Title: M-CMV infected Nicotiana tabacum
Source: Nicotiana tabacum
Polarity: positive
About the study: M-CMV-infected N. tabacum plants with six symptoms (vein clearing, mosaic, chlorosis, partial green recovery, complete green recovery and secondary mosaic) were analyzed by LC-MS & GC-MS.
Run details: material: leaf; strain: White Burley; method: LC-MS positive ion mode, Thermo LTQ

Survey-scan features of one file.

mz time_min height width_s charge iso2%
244.1 5.03 3.9e4 2 - -
671.6 5.03 2.2e4 5 - -
314.3 5.03 1.9e4 4 - -
844.0 5.03 1.7e4 4 - -
669.6 5.04 6.8e4 2 1 -
553.5 5.04 5.3e4 3 1 29
251.3 5.04 4.8e4 2 1 -
664.2 5.04 3.7e4 3 1 -
759.6 5.04 2.9e4 4 1 -
824.6 5.04 1.8e4 4 1 -
237.2 5.04 1.4e4 6 - -
826.7 5.04 1.4e4 6 1 -
548.1 5.04 2.7e4 2 1 -
693.6 5.04 1.4e4 9 - -
716.4 5.04 1.3e4 7 - -
679.9 5.04 1.2e4 2 - -
721.6 5.04 1.2e4 8 - -
418.4 5.05 6.2e4 2 - -
478.3 5.05 5.6e4 1 1 -
483.4 5.05 5.3e4 2 1 -
317.4 5.05 3.7e4 4 - -
580.4 5.05 3.4e4 3 1 -
360.2 5.05 3.2e4 4 - -
285.4 5.05 3.2e4 2 - -
313.3 5.05 2.7e4 6 - -
299.4 5.05 2.3e4 10 - -
302.3 5.05 2.1e4 7 - -
674.8 5.05 2.0e4 3 - -
551.4 5.05 2.0e4 5 1 -
365.4 5.05 2.0e4 7 - -
661.6 5.05 1.9e4 7 - -
810.1 5.05 1.8e4 2 - -
761.6 5.05 1.6e4 4 - -
744.5 5.05 1.3e4 4 - -
688.6 5.05 1.2e4 3 - -
795.8 5.05 1.2e4 4 - -
407.4 5.06 6.7e4 2 1 21
991.1 5.06 6.3e4 2 - -
298.5 5.06 4.6e4 2 - -
402.3 5.06 3.9e4 3 - -
